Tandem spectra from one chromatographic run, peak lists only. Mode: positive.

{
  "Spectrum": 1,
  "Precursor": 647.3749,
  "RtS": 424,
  "peaks": [[603.250,100],[629.284,79],[557.314,31],[604.268,30],[630.268,19],[585.268,19],[601.261,13],[619.358,12],[611.284,11],[628.211,10]]
}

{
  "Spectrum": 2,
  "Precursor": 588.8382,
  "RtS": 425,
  "peaks": [[427.286,100],[409.245,49],[269.138,26],[425.232,26],[428.270,20],[322.123,17],[407.312,14],[393.180,12],[267.137,12],[410.214,11]]
}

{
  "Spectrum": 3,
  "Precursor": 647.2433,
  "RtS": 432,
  "peaks": [[483.247,100],[629.279,97],[603.269,95],[628.217,57],[630.227,38],[443.265,35],[645.280,34],[621.710,33],[585.263,30],[627.247,30]]
}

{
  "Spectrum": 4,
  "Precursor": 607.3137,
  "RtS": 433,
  "peaks": [[445.298,100],[446.303,27],[589.220,19],[427.258,14],[444.270,11],[588.308,7],[590.281,7],[426.223,5],[594.180,4],[443.318,4]]
}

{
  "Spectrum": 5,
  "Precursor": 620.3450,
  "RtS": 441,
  "peaks": [[457.241,100],[265.142,76],[253.141,76],[456.338,63],[458.353,56],[439.320,41],[602.188,40],[600.216,37],[440.383,37],[603.212,35]]
}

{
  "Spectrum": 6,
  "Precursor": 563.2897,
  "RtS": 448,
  "peaks": [[545.205,100],[547.221,79],[546.199,76],[401.286,69],[544.310,51],[517.129,31],[527.049,30],[447.028,29],[402.183,28],[371.238,27]]
}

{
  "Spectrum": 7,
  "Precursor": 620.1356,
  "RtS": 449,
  "peaks": [[458.306,100],[422.223,70],[457.255,62],[600.245,53],[601.248,51],[439.281,51],[253.184,50],[255.229,48],[421.204,47],[527.175,43]]
}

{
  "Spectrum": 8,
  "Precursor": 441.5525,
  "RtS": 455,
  "peaks": [[423.230,100],[405.223,94],[295.218,85],[267.143,52],[139.110,40],[425.346,29],[293.150,27],[296.197,26],[173.098,24],[424.230,24]]
}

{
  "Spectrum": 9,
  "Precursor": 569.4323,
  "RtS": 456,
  "peaks": [[407.251,100],[408.243,34],[267.130,27],[409.243,18],[511.215,14],[552.227,10],[265.096,8],[389.212,7],[295.191,6],[553.177,5]]
}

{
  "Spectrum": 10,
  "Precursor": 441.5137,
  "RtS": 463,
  "peaks": [[423.258,100],[424.264,32],[393.229,14],[405.276,12],[425.256,9],[375.319,9],[407.299,5],[295.206,5],[265.102,4],[395.271,4]]
}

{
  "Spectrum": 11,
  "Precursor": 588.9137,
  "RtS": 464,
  "peaks": [[425.291,100],[427.288,48],[426.286,29],[409.257,10],[428.302,10],[407.226,7],[571.190,7],[569.314,6],[570.364,6],[410.286,4]]
}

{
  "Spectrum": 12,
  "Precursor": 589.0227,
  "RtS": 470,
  "peaks": [[427.309,100],[425.297,28],[431.202,21],[428.312,18],[570.272,14],[416.200,12],[571.300,11],[409.263,10],[540.247,9],[294.162,9]]
}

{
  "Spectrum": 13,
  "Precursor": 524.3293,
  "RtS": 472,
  "peaks": [[347.103,100],[506.152,92],[478.175,28],[329.077,28],[507.145,27],[348.099,22],[470.142,17],[488.150,15],[505.122,10],[479.088,9]]
}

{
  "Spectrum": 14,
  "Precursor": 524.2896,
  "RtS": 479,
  "peaks": [[347.102,100],[506.172,96],[507.216,44],[329.118,39],[478.080,22],[348.060,17],[508.118,14],[465.278,14],[505.090,14],[471.201,14]]
}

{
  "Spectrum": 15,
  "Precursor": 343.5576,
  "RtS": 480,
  "peaks": [[240.221,100],[324.121,24],[325.039,15],[241.220,8],[326.077,3],[341.112,3],[271.209,2]]
}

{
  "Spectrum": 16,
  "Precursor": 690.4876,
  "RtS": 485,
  "peaks": [[672.117,100],[673.119,37],[373.040,29],[654.109,28],[655.112,18],[374.042,10],[602.061,9],[674.116,7],[354.012,6],[372.053,5]]
}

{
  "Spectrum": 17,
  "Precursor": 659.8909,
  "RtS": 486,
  "peaks": [[643.135,100],[615.191,81],[625.128,59],[616.174,47],[597.140,43],[341.145,34],[617.173,27],[599.182,25],[571.231,24],[342.151,13]]
}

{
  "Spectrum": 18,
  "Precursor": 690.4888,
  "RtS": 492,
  "peaks": [[672.133,100],[673.129,40],[654.107,28],[373.031,20],[674.124,13],[655.114,12],[372.023,9],[602.097,6],[628.184,6],[374.063,6]]
}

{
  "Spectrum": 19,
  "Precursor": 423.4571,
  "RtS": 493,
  "peaks": [[405.194,100],[295.104,80],[369.108,57],[352.139,52],[249.162,41],[407.210,33],[267.181,33],[351.081,33],[239.173,29],[294.131,29]]
}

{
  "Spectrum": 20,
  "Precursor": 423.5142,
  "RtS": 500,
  "peaks": [[405.218,100],[267.137,37],[407.188,36],[325.134,24],[293.090,21],[281.076,21],[283.107,21],[285.109,19],[407.335,19],[406.175,18]]
}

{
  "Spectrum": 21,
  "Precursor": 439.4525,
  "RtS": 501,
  "peaks": [[393.229,100],[421.240,51],[395.207,51],[283.156,29],[285.139,27],[394.224,26],[423.257,25],[267.139,25],[403.204,21],[396.250,20]]
}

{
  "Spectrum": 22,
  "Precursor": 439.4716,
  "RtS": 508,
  "peaks": [[421.222,100],[395.257,91],[393.192,57],[283.167,40],[285.077,36],[403.251,26],[284.132,26],[394.206,24],[422.266,24],[267.130,21]]
}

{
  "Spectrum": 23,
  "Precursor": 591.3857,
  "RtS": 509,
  "peaks": [[429.350,100],[430.302,25],[572.284,20],[428.307,20],[573.233,19],[574.232,12],[545.179,9],[534.267,6],[412.246,5],[554.314,5]]
}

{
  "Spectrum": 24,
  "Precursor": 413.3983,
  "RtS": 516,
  "peaks": [[195.024,100],[167.008,40],[151.059,33],[123.018,23],[295.059,19],[165.047,18],[393.251,14],[183.043,11],[181.943,10],[119.095,10]]
}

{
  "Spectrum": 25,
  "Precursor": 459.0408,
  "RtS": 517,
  "peaks": [[439.254,100],[441.265,80],[440.247,28],[421.230,15],[423.289,15],[442.214,13],[415.143,10],[424.263,6],[403.243,4],[422.259,4]]
}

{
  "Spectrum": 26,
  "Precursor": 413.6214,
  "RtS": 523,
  "peaks": [[165.068,100],[295.107,80],[151.085,74],[251.055,70],[167.060,46],[181.009,38],[123.071,37],[183.103,31],[225.084,21],[309.171,21]]
}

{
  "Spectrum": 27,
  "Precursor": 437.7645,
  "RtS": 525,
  "peaks": [[421.225,100],[303.058,45],[403.265,26],[283.118,19],[393.235,18],[311.144,14],[285.160,14],[419.205,14],[265.101,14],[309.159,13]]
}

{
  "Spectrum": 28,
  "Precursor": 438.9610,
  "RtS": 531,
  "peaks": [[421.221,100],[341.196,52],[173.094,43],[422.221,24],[419.236,19],[403.238,18],[283.127,18],[198.121,15],[393.253,15],[285.127,13]]
}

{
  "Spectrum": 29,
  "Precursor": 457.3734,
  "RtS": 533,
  "peaks": [[439.212,100],[421.243,39],[440.227,36],[438.298,24],[241.099,12],[422.235,12],[441.213,11],[376.150,9],[437.259,7],[283.176,7]]
}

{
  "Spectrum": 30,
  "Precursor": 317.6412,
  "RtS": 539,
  "peaks": [[300.275,100],[282.240,75],[120.076,16],[102.072,13],[272.315,12],[265.251,5],[219.025,5],[280.178,5],[252.175,4],[270.267,3]]
}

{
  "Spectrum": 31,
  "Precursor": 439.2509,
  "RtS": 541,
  "peaks": [[161.070,100],[421.209,36],[423.244,27],[303.081,16],[279.172,13],[419.324,11],[422.325,10],[403.169,10],[283.143,8],[422.085,8]]
}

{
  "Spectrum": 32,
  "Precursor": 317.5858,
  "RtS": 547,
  "peaks": [[270.114,100],[187.116,67],[273.210,66],[282.351,36],[219.011,34],[259.094,28],[300.165,26],[144.115,25],[298.178,23],[296.678,17]]
}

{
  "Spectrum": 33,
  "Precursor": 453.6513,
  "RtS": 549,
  "peaks": [[311.217,100],[312.234,28],[175.086,14],[435.245,12],[434.187,8],[437.279,8],[355.179,7],[313.302,5],[436.307,5],[417.214,4]]
}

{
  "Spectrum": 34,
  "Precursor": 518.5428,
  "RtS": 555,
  "peaks": [[500.277,100],[501.282,32],[184.036,24],[502.334,5],[185.116,4],[499.291,2]]
}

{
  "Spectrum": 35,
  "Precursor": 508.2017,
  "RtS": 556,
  "peaks": [[331.084,100],[490.147,48],[462.153,38],[313.112,26],[332.105,17],[295.085,16],[472.168,10],[177.015,8],[491.142,6],[296.060,5]]
}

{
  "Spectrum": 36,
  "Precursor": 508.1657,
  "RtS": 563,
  "peaks": [[331.120,100],[490.159,71],[462.165,40],[313.108,18],[491.187,16],[488.249,16],[489.276,15],[177.036,14],[332.114,13],[473.165,13]]
}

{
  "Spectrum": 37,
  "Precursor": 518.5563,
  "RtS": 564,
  "peaks": [[500.288,100],[499.316,31],[502.288,30],[501.140,25],[501.393,24],[466.191,19],[184.056,17],[471.974,17],[459.213,16],[497.560,13]]
}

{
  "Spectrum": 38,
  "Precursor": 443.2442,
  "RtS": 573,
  "peaks": [[425.269,100],[424.281,34],[426.235,28],[423.265,19],[407.230,19],[269.181,15],[297.130,9],[175.135,9],[395.306,8],[405.265,8]]
}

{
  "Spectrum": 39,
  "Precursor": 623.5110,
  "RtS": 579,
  "peaks": [[423.175,100],[551.180,62],[495.243,50],[569.196,48],[477.170,35],[369.130,35],[552.159,25],[424.163,20],[605.343,13],[570.215,12]]
}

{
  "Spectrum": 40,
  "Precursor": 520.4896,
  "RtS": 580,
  "peaks": [[184.039,100],[502.248,70],[503.199,18],[185.085,10],[503.379,8],[446.303,4],[265.209,3],[243.022,3],[504.176,3],[361.147,2]]
}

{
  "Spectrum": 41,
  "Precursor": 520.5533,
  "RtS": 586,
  "peaks": [[502.275,100],[503.286,36],[184.053,28],[504.271,3]]
}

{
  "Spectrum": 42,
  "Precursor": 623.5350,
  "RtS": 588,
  "peaks": [[349.092,100],[469.176,68],[369.084,50],[419.143,48],[495.348,41],[604.284,36],[569.153,34],[577.198,33],[457.414,32],[605.148,32]]
}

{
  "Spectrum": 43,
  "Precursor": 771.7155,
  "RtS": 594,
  "peaks": [[741.375,100],[742.333,46],[711.351,22],[567.212,12],[743.328,10],[712.375,10],[597.213,10],[753.374,6],[723.299,6],[754.357,5]]
}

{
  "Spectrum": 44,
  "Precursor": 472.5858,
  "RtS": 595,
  "peaks": [[454.331,100],[455.331,38],[236.141,11],[456.254,6],[453.337,4]]
}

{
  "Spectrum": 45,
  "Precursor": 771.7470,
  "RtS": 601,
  "peaks": [[741.352,100],[742.332,59],[711.322,24],[743.361,14],[601.375,11],[712.378,10],[567.265,9],[753.376,9],[597.241,8],[568.099,5]]
}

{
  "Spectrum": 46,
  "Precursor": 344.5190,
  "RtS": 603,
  "peaks": [[120.096,100],[300.303,84],[240.220,42],[102.110,32],[301.355,22],[241.214,11],[268.303,10],[327.179,7],[129.147,7],[334.116,7]]
}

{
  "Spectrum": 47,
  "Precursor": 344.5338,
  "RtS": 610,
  "peaks": [[240.229,100],[163.116,67],[326.104,56],[311.178,49],[102.141,48],[320.723,41],[300.156,38],[326.918,31],[283.991,30],[320.066,28]]
}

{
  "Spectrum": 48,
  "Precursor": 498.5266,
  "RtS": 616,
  "peaks": [[480.369,100],[481.300,36],[236.146,10],[482.315,5]]
}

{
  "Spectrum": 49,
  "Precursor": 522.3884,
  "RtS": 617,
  "peaks": [[184.065,100],[504.294,74],[505.339,11],[506.681,3],[185.036,3],[480.178,2],[419.439,2],[315.170,2],[514.085,2]]
}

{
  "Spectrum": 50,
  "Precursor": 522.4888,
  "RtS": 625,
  "peaks": [[504.297,100],[505.281,34],[184.052,31],[506.378,4],[503.356,3]]
}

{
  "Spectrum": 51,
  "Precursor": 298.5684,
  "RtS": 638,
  "peaks": [[268.241,100],[279.238,93],[268.651,41],[270.365,31],[261.365,19],[139.074,2]]
}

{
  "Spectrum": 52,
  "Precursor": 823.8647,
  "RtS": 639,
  "peaks": [[623.186,100],[769.298,77],[569.168,59],[677.290,55],[751.281,53],[423.153,43],[477.219,29],[695.244,27],[624.206,25],[752.279,23]]
}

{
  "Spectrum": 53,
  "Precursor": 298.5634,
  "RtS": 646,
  "peaks": [[279.120,100],[279.299,35],[280.266,28],[210.022,22],[145.022,21],[151.114,10],[255.272,9],[234.834,8],[152.178,7],[185.933,6]]
}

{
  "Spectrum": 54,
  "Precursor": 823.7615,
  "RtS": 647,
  "peaks": [[623.208,100],[769.301,84],[569.181,62],[742.471,40],[624.207,38],[477.235,37],[803.476,35],[744.275,35],[742.080,34],[741.291,33]]
}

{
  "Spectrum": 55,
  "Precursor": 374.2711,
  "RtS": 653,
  "peaks": [[356.163,100],[346.201,33],[357.175,24],[175.179,16],[170.080,10],[200.029,9],[177.135,8],[347.172,6],[184.106,3],[290.149,3]]
}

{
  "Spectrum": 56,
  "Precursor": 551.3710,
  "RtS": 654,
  "peaks": [[465.209,100],[425.177,65],[287.118,36],[466.185,28],[199.014,28],[271.150,24],[236.069,18],[303.114,17],[426.179,12],[215.008,11]]
}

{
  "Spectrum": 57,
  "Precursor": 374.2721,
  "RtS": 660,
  "peaks": [[356.192,100],[346.223,29],[357.173,19],[175.173,14],[170.049,9],[347.177,8],[177.179,5],[184.059,5],[200.088,5],[144.105,3]]
}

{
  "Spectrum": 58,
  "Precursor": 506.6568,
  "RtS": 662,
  "peaks": [[381.146,100],[349.142,59],[421.206,42],[299.157,42],[243.077,22],[487.274,18],[287.114,16],[382.125,14],[351.172,11],[199.098,10]]
}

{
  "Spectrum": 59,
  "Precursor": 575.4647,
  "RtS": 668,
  "peaks": [[455.333,100],[456.329,27],[495.263,22],[496.284,6],[457.318,5],[471.290,4],[239.058,3]]
}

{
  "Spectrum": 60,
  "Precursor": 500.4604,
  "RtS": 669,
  "peaks": [[482.374,100],[483.345,28],[485.298,25],[481.294,20],[419.194,14],[484.322,9],[236.122,8],[420.152,5],[421.217,5],[443.289,4]]
}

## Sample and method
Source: Fungi
Acquired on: amaZon X
Preparation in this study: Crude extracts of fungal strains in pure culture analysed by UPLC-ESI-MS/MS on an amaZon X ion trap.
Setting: root endosphere isolate
Material: crude extract of pure fungal culture
Method: UPLC-ESI-MS/MS, amaZon X
Dataset: Metabolomics-based chemotaxonomy of root endophytic fungi - UPLC-ESI-MS/MS dataset
Repository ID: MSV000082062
